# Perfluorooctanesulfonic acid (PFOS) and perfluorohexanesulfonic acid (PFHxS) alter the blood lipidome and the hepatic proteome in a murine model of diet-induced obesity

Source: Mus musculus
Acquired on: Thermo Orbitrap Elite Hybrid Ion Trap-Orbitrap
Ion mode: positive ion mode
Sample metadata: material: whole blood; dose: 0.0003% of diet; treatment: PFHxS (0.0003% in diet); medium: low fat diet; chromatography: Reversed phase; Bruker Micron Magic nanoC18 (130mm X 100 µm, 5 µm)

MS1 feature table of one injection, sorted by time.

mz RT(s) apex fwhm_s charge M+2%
428.666 2627 1.3e3 40 - -
355.615 2627 1.3e3 18 - -
429.712 2627 1.2e3 42 - -
355.537 2627 1.0e3 11 - -
354.704 2628 1.1e3 13 - -
429.665 2630 2.4e3 13 - -
428.547 2630 2.0e3 28 - -
355.634 2630 1.8e3 11 - -
428.690 2630 1.6e3 20 - -
355.484 2630 1.5e3 42 - -
429.471 2630 1.3e3 24 - -
355.662 2630 9.3e2 15 - -
684.007 2630 8.8e2 15 - -
430.546 2630 8.0e2 15 - -
706.207 2631 1.9e3 59 - -
355.426 2635 1.7e3 37 - -
694.115 2635 1.6e3 28 - -
428.444 2635 1.4e3 42 - -
619.133 2635 1.2e3 35 - -
428.621 2635 9.4e2 23 - -
385.235 2638 7.8e3 20 1 -
355.552 2638 1.9e3 38 - -
855.204 2642 6.0e3 29 1 69
355.407 2642 2.1e3 38 - -
355.452 2642 2.1e3 51 - -
354.729 2642 1.8e3 20 - -
429.568 2642 1.8e3 21 - -
355.395 2642 1.6e3 28 3 -
429.538 2642 1.6e3 19 - -
429.561 2642 1.4e3 31 - -
656.121 2642 1.3e3 32 - -
726.211 2642 1.3e3 21 - -
428.640 2642 1.2e3 46 - -
579.533 2642 9.3e2 27 - -
671.171 2646 6.2e3 39 1 -
692.155 2646 4.0e3 26 1 -
559.130 2646 4.0e3 27 1 -
355.598 2646 3.9e3 19 - -
603.157 2646 3.9e3 16 1 -
374.103 2646 3.9e3 29 - -
483.132 2646 3.2e3 26 - -
429.518 2646 3.1e3 23 - -
463.130 2646 2.8e3 21 - -
429.494 2646 2.5e3 40 - -
354.631 2646 2.4e3 44 - -
354.640 2646 2.4e3 25 - -
429.503 2646 2.2e3 53 - -
595.135 2646 2.2e3 22 - -
576.159 2646 2.2e3 26 - -
429.790 2646 2.2e3 41 - -
429.703 2646 2.1e3 28 - -
1148.324 2646 2.0e3 35 1 -
354.747 2646 1.9e3 93 - -
354.792 2646 1.9e3 34 - -
577.089 2646 1.9e3 20 - -
1076.304 2646 1.9e3 29 - -
913.192 2646 1.9e3 26 1 -
1228.297 2646 1.8e3 26 - -
745.190 2646 1.8e3 21 - -
428.721 2646 1.7e3 18 - -
428.672 2646 1.6e3 26 - -
355.345 2646 1.5e3 30 3 -
420.031 2646 1.5e3 22 - -
619.097 2646 1.5e3 30 - -
677.174 2646 1.4e3 32 - -
428.685 2646 1.4e3 29 - -
354.736 2646 1.4e3 38 - -
355.591 2646 1.3e3 50 - -
524.115 2646 1.3e3 20 - -
1025.236 2646 1.3e3 19 - -
531.101 2646 1.3e3 22 - -
428.647 2646 1.2e3 20 - -
571.184 2646 1.2e3 20 - -
603.534 2646 1.1e3 36 - -
354.531 2646 1.0e3 46 - -
397.274 2650 4.3e3 25 1 -
355.442 2650 3.1e3 50 - -
413.267 2650 1.9e3 23 - -
428.614 2650 1.6e3 35 - -
545.401 2650 1.5e3 26 - -
718.572 2650 1.2e3 38 - -
699.057 2650 1.2e3 34 - -
457.349 2651 2.3e3 20 - -
802.180 2651 1.6e3 38 - -
753.173 2651 1.3e3 41 - -
637.143 2656 7.0e3 35 - -
402.989 2656 3.5e3 29 - -
428.600 2656 2.0e3 20 - -
355.399 2656 2.0e3 60 3 -
354.767 2656 1.9e3 34 - -
429.682 2656 1.8e3 22 - -
1155.277 2656 1.4e3 35 - -
1221.343 2656 1.1e3 18 - -
469.118 2656 1.1e3 34 - -
363.250 2657 5.9e3 20 1 -
354.572 2657 1.8e3 35 - -
501.375 2657 1.7e3 32 - -
519.101 2661 1.2e3 11 - -
354.786 2663 1.6e3 55 - -
589.427 2663 1.5e3 15 - -
